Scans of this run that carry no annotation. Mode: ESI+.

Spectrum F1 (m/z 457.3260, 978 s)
225.010 ... 100, 245.111 ... 72, 247.126 ... 62, 275.116 ... 69, 289.102 ... 83,
305.141 ... 65, 342.666 ... 79, 417.170 ... 72, 417.342 ... 93

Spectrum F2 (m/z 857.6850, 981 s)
137.097 ... 5, 186.121 ... 7, 366.890 ... 5, 367.000 ... 5, 441.302 ... 11,
529.686 ... 6, 574.942 ... 6, 631.157 ... 5, 680.927 ... 5, 721.912 ... 4,
786.645 ... 5, 857.689 ... 100

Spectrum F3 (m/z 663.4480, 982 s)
161.012 ... 20, 231.071 ... 29, 231.098 ... 26, 259.275 ... 28, 266.184 ... 19,
527.400 ... 26, 550.324 ... 21, 608.403 ... 19, 624.070 ... 19, 628.757 ... 95,
645.302 ... 21, 663.440 ... 100

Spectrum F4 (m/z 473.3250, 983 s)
116.994 ... 38, 118.970 ... 45, 132.983 ... 38, 278.990 ... 36, 319.317 ... 45,
399.284 ... 38, 432.196 ... 36, 446.237 ... 100, 464.826 ... 49

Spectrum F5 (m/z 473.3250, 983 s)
177.986 ... 16, 219.106 ... 25, 254.971 ... 15, 310.171 ... 15, 390.943 ... 17,
390.969 ... 15, 446.254 ... 100, 447.265 ... 15

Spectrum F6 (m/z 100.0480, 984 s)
58.028 ... 71, 58.033 ... 51, 59.031 ... 24, 69.028 ... 20, 69.034 ... 84,
83.036 ... 23, 85.049 ... 23, 85.058 ... 31, 98.068 ... 100

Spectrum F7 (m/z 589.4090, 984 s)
133.084 ... 38, 174.023 ... 36, 261.109 ... 36, 285.034 ... 100, 437.871 ... 34,
546.985 ... 34

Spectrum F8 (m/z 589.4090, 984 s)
140.974 ... 76, 183.009 ... 39, 252.241 ... 44, 274.929 ... 41, 434.230 ... 100,
454.981 ... 36, 517.387 ... 41, 543.450 ... 34, 548.298 ... 32, 570.602 ... 49

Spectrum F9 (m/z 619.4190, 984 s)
172.977 ... 57, 260.133 ... 100, 261.107 ... 54, 413.291 ... 49, 452.946 ... 57,
466.361 ... 76, 487.327 ... 68

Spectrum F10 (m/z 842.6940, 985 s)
182.956 ... 6, 353.855 ... 5, 409.121 ... 6, 423.389 ... 6, 482.946 ... 5,
487.423 ... 5, 546.919 ... 5, 550.007 ... 5, 609.334 ... 6, 760.947 ... 5,
842.694 ... 100

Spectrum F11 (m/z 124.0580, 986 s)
66.036 ... 36, 80.048 ... 10, 83.060 ... 100, 107.061 ... 55

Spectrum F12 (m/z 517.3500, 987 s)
247.043 ... 13, 273.144 ... 12, 281.014 ... 16, 337.056 ... 10, 345.126 ... 11,
349.274 ... 14, 371.152 ... 17, 375.221 ... 10, 393.845 ... 15, 403.108 ... 11,
433.167 ... 11, 462.249 ... 19, 503.131 ... 10, 517.355 ... 100

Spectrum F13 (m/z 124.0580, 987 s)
80.046 ... 15, 80.940 ... 12, 83.061 ... 100, 84.043 ... 12, 84.066 ... 11,
94.066 ... 12, 107.057 ... 22, 108.062 ... 16

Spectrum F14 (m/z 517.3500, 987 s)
151.101 ... 83, 219.055 ... 75, 251.125 ... 88, 260.143 ... 100, 279.124 ... 92,
306.258 ... 83, 406.350 ... 75, 499.274 ... 83

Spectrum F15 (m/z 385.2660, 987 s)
164.155 ... 50, 192.071 ... 43, 237.020 ... 33, 259.130 ... 100, 301.144 ... 35,
301.177 ... 57, 379.827 ... 37

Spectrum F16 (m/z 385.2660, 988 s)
90.979 ... 47, 107.969 ... 42, 127.014 ... 100, 162.100 ... 60, 170.011 ... 53,
179.112 ... 42, 203.021 ... 40, 203.073 ... 49, 236.165 ... 42, 274.093 ... 64,
304.983 ... 47, 340.363 ... 47, 341.179 ... 73, 358.180 ... 82

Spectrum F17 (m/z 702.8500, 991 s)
226.948 ... 98, 226.959 ... 50, 278.969 ... 5, 294.937 ... 9, 362.926 ... 100,
363.931 ... 8, 419.073 ... 7, 430.912 ... 42, 430.929 ... 16, 447.910 ... 23,
450.882 ... 6, 456.954 ... 5, 515.893 ... 6, 684.471 ... 12

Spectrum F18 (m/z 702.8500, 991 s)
158.955 ... 4, 158.967 ... 4, 226.951 ... 100, 226.971 ... 17, 227.968 ... 13,
294.930 ... 7, 295.944 ... 7, 362.926 ... 91, 430.919 ... 41, 432.933 ... 12,
499.916 ... 4, 508.932 ... 6, 566.906 ... 5, 663.457 ... 4

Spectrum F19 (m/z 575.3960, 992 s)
192.068 ... 51, 218.928 ... 49, 243.941 ... 100, 318.154 ... 49, 395.133 ... 51,
447.856 ... 62, 448.145 ... 46, 463.917 ... 51, 564.618 ... 87

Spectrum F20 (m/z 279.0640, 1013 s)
134.921 ... 1, 153.915 ... 2, 171.037 ... 2, 173.056 ... 4, 201.047 ... 100,
202.053 ... 10

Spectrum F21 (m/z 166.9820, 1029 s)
60.987 ... 7, 67.941 ... 7, 77.041 ... 9, 80.948 ... 5, 84.939 ... 10,
84.959 ... 100, 84.966 ... 32, 89.906 ... 4

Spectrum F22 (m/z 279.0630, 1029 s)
169.916 ... 1, 173.050 ... 5, 201.047 ... 100, 202.041 ... 2, 202.051 ... 7

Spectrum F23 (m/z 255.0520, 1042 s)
132.908 ... 25, 133.893 ... 6, 133.905 ... 16, 133.914 ... 100, 134.914 ... 30,
149.908 ... 49, 150.918 ... 6, 151.915 ... 6, 157.103 ... 10, 167.913 ... 16,
173.090 ... 7, 177.907 ... 11, 195.914 ... 31, 201.897 ... 8

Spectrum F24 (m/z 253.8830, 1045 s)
55.937 ... 6, 132.906 ... 6, 133.912 ... 100, 148.912 ... 6, 149.904 ... 17,
149.910 ... 10, 150.913 ... 15, 150.925 ... 14, 151.920 ... 24, 167.925 ... 12,
170.934 ... 7, 172.932 ... 9, 185.879 ... 6, 195.911 ... 13

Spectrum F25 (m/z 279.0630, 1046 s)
133.934 ... 1, 173.049 ... 1, 173.061 ... 2, 201.047 ... 100, 202.052 ... 7,
202.892 ... 1

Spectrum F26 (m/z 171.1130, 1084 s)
68.953 ... 6, 71.932 ... 61, 72.935 ... 7, 72.940 ... 16, 72.944 ... 9,
88.914 ... 5, 88.987 ... 12, 89.939 ... 100, 112.953 ... 13, 112.958 ... 21,
113.969 ... 24, 144.078 ... 7

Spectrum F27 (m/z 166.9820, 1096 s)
67.936 ... 2, 84.959 ... 100, 84.967 ... 20, 85.964 ... 3, 105.949 ... 2,
107.902 ... 2, 121.031 ... 11, 133.017 ... 2

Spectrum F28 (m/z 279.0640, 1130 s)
100.944 ... 1, 173.053 ... 3, 201.047 ... 100, 202.049 ... 10

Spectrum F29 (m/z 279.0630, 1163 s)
173.053 ... 5, 174.063 ... 2, 183.037 ... 2, 201.047 ... 100, 202.053 ... 11,
202.875 ... 3

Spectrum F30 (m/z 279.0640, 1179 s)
129.078 ... 1, 164.907 ... 2, 171.034 ... 2, 171.043 ... 1, 173.051 ... 3,
173.068 ... 1, 183.045 ... 2, 201.047 ... 100, 202.052 ... 11, 202.061 ... 2

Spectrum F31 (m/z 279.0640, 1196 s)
96.016 ... 1, 129.065 ... 1, 134.909 ... 2, 173.050 ... 2, 173.058 ... 3,
201.048 ... 100, 202.050 ... 8, 202.069 ... 1

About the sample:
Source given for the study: cover crops
Preparation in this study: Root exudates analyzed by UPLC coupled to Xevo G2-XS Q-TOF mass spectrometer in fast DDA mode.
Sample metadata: material: root exudate
Title: CoverCrop RootExudates LCMS/MS DDA
Keywords: cover crops
